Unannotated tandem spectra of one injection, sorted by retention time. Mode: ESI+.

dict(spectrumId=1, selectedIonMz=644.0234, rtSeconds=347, mz=[129.070,198.981,259.020,269.160,393.178,420.861,430.830,451.079,457.687,564.817,585.713,611.390,620.078,641.308], intensity=[656,575,777,999,646,636,646,636,252,424,545,454,595,394])

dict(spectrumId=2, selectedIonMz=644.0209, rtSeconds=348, mz=[145.085,188.915,205.161,369.271,391.880,395.988,413.159,469.219,491.190,493.816,508.124,525.002], intensity=[689,456,999,873,533,359,495,504,766,659,340,640])

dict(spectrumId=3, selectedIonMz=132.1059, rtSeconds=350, mz=[75.048,86.098,87.100,100.014,113.059,113.963,126.967,132.104], intensity=[92,999,125,117,98,433,97,806])

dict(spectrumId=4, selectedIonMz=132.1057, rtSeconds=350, mz=[86.096,100.018,111.020,117.960,132.104], intensity=[293,119,108,58,999])

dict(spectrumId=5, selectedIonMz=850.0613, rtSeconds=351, mz=[175.988,199.176,221.111,231.083,250.917,254.972,328.974,344.949,352.997,376.173,379.028,428.742,431.951,444.318,454.710,472.933,475.302,488.033,542.295,561.978,601.031,615.366,621.294,655.983,675.969,688.959,693.992,719.038,753.414,777.871,807.987,808.992,827.052,831.626,848.211,850.055], intensity=[216,311,164,144,250,259,176,196,170,204,245,230,236,276,167,340,207,199,193,190,196,216,155,262,184,300,230,141,196,161,999,495,153,374,300,556])

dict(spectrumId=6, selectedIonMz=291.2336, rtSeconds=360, mz=[151.051,251.153,291.237], intensity=[43,114,999])

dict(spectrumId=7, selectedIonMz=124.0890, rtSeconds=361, mz=[107.050,113.548,124.089], intensity=[273,52,999])

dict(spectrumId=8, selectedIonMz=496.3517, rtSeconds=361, mz=[104.113,105.113,166.060,184.073,186.074,197.017,197.069,226.055,254.969,297.231,470.957,478.314,494.254], intensity=[419,540,292,999,166,302,94,221,374,81,270,364,374])

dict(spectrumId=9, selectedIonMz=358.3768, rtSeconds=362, mz=[160.984,221.051,301.143,301.166,316.008,340.353], intensity=[311,766,910,611,788,999])

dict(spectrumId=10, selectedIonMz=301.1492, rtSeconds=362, mz=[174.900,177.075,178.955,178.999,253.842,278.983,283.264,285.279,299.014,299.167], intensity=[588,794,666,598,617,167,999,490,157,774])

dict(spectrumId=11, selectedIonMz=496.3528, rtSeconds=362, mz=[104.109,184.069,219.056,260.997,274.180,314.283,321.270,342.186,349.839,354.121,442.159,452.145,493.339,494.221], intensity=[999,480,377,291,394,166,337,405,400,285,234,280,246,388])

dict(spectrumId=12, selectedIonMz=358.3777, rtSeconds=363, mz=[101.075,121.097,177.094,193.075,243.191,291.938,299.023,301.141,302.069,319.152,319.214,323.235], intensity=[445,630,490,401,477,293,312,999,299,235,401,483])

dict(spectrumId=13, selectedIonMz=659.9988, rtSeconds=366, mz=[117.999,127.078,165.075,198.075,219.100,235.053,252.128,298.131,301.141,329.142,337.096,362.977,371.778,381.204,458.976,462.988,506.038,507.978,526.992,528.794,535.012,536.969,556.725,559.001,591.988,592.865,622.029,639.117,640.415,653.830,656.026,657.354,657.401,658.007,658.256,660.001], intensity=[218,290,326,340,211,303,326,323,237,260,241,254,234,313,237,221,234,260,260,250,250,250,224,234,290,277,221,274,244,224,300,241,218,284,369,999])

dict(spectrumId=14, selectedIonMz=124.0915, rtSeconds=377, mz=[114.021], intensity=[999])

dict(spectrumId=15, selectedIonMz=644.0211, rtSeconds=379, mz=[185.135,185.985,196.944,215.907,325.894,340.023,405.899,407.289,469.355,491.883,515.025,521.003,524.936,535.525,535.834,573.308,582.077,602.023,618.914,623.828,623.977,625.106,626.936], intensity=[914,537,613,754,377,170,603,490,434,518,999,462,858,462,321,377,783,405,340,509,707,613,368])

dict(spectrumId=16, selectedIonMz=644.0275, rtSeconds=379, mz=[161.007,165.063,193.081,210.084,280.129,285.877,337.228,367.827,399.174,467.273,502.870,505.219,509.613,569.326,589.007,608.169,618.000,625.344,636.541,638.694,641.130,641.544], intensity=[514,644,999,635,504,598,560,616,616,429,523,458,681,439,308,495,308,448,187,233,373,467])

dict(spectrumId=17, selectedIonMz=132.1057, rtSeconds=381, mz=[86.099,109.976,111.024,132.103], intensity=[546,97,76,999])

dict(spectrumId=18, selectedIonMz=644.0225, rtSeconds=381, mz=[89.060,111.019,262.082,264.965,271.058,312.747,500.105,514.049,515.221,534.518,608.837,609.427,628.720,641.488,644.013], intensity=[194,67,202,113,121,176,168,99,113,87,135,101,172,119,999])

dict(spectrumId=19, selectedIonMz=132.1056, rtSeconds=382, mz=[86.099,111.023,116.971,132.103], intensity=[375,92,50,999])

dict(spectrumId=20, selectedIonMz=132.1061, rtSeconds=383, mz=[86.099,97.011,99.011,109.020,111.021,113.967,115.963,116.972,117.960,125.967,132.104], intensity=[483,76,72,158,56,67,40,56,55,39,999])

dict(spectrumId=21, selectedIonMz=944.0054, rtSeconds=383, mz=[235.139,261.192,266.156,293.229,303.191,368.144,432.173,467.220,499.966,536.912,552.886,622.038,644.011,645.701,649.420,714.248,721.964,758.198,788.960,801.037,811.554,823.948,923.757,928.001,938.806,940.179,941.268,942.208,942.356], intensity=[650,537,698,603,613,519,226,245,999,198,321,566,424,462,198,556,622,405,952,490,980,311,641,566,547,575,783,443,358])

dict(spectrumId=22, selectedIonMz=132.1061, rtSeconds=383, mz=[86.098,115.963,120.024,132.105], intensity=[928,144,174,999])

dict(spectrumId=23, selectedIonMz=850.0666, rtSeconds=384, mz=[98.028,113.965,129.100,155.951,172.112,227.916,254.970,290.942,297.926,307.377,317.936,319.923,322.914,352.915,410.221,412.921,441.977,471.959,541.080,543.956,563.962,564.042,580.859,586.983,650.840,675.973,678.825,693.438,696.004,697.601,698.836,710.762,808.004,809.003,832.144,832.576], intensity=[149,128,226,48,146,223,162,226,202,90,151,157,66,130,181,162,72,175,252,125,165,167,162,205,149,377,173,178,120,58,175,194,999,635,101,175])

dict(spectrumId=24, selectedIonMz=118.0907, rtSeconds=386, mz=[113.967,118.089], intensity=[167,999])

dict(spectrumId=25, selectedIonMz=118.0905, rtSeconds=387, mz=[117.963,118.087,118.570], intensity=[103,999,31])

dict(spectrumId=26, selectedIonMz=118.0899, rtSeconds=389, mz=[111.030,118.088], intensity=[226,999])

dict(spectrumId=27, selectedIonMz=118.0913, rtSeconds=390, mz=[99.925,106.536,118.089], intensity=[117,26,999])

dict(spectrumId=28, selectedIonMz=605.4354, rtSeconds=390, mz=[129.920,227.131,257.004,273.141,291.968,292.043,341.293,370.275,436.163,530.060,603.435,605.433], intensity=[52,156,159,174,168,197,217,298,98,232,229,999])

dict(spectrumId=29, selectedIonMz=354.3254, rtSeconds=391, mz=[160.124,184.071,295.143,311.128,313.298,314.211,314.315,331.223,331.279,331.309,332.306], intensity=[362,337,346,148,215,169,219,253,303,999,223])

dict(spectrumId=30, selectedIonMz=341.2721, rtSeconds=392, mz=[97.068,164.973,176.970,201.970,327.654], intensity=[564,999,757,838,290])

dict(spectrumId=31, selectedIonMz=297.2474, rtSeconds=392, mz=[135.120,139.080,215.884,226.965,243.208,244.848,245.224,254.991,263.259,280.235,297.245], intensity=[341,171,214,54,351,273,88,107,239,370,999])

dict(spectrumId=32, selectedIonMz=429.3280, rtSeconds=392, mz=[194.998,239.137,254.139,279.954,297.128,349.194,378.267,393.392,405.049,407.787,417.941,426.885,427.228,427.302,427.396], intensity=[823,999,775,870,940,823,646,963,611,728,470,740,411,670,976])

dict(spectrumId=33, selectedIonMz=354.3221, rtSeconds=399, mz=[135.082,137.098,237.112,303.195,331.207,331.299,338.261], intensity=[352,319,106,337,361,999,282])

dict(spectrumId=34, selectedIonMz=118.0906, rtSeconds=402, mz=[99.949,118.089], intensity=[70,999])

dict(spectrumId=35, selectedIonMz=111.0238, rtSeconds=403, mz=[82.018,88.009,99.986,100.017,100.072,100.104,109.016], intensity=[681,848,242,666,83,303,999])

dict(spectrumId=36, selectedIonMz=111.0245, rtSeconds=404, mz=[88.008,89.512,90.508,98.513,99.517,100.517,108.517,108.633,109.515], intensity=[195,154,180,188,999,97,396,80,124])

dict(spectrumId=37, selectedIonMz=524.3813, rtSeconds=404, mz=[104.110,125.000,184.072,185.069,191.016,199.037,200.853,201.157,203.050,221.097,235.121,248.206,263.029,311.892,329.920,334.943,359.247,419.937,425.016,442.171,445.319,453.019,454.839,489.471,498.998,509.403,521.308,522.276,522.846], intensity=[666,394,999,302,73,402,325,291,245,77,256,283,345,276,237,153,379,310,226,249,96,291,283,268,253,253,107,394,80])

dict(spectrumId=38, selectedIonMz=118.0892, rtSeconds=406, mz=[99.517,118.088], intensity=[228,999])

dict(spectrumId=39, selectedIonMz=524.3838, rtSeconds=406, mz=[104.105,168.042,178.004,184.076,185.080,250.122,297.145,305.135,309.281,321.125,327.262,333.996,390.309,410.779,426.981,455.422,458.744,462.701,465.813,506.347,522.372,524.381], intensity=[193,201,44,543,125,201,108,145,145,110,73,149,125,103,54,171,91,208,73,191,66,999])

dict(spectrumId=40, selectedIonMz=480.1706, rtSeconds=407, mz=[166.025,167.055,168.059,207.034,208.027,209.007,223.066,223.166,223.266,225.046,226.046,227.040,250.042,265.017,279.005,281.049,297.087,298.078,299.057,299.082,301.049,355.076,356.060,371.096,371.963,373.115,395.212,421.972], intensity=[314,172,76,203,150,58,999,81,48,320,137,246,107,167,241,271,837,104,461,284,145,264,104,71,119,112,152,137])

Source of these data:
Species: Homo sapiens
MS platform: maXis
Preparation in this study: Extraction followed a lab SOP for saliva extraction; LC-MS/MS on a maXis instrument.
Study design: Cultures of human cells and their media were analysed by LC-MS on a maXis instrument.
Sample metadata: material: cell culture; method: maXis
Project: Human cell cultures
Tags: cell cultures, media
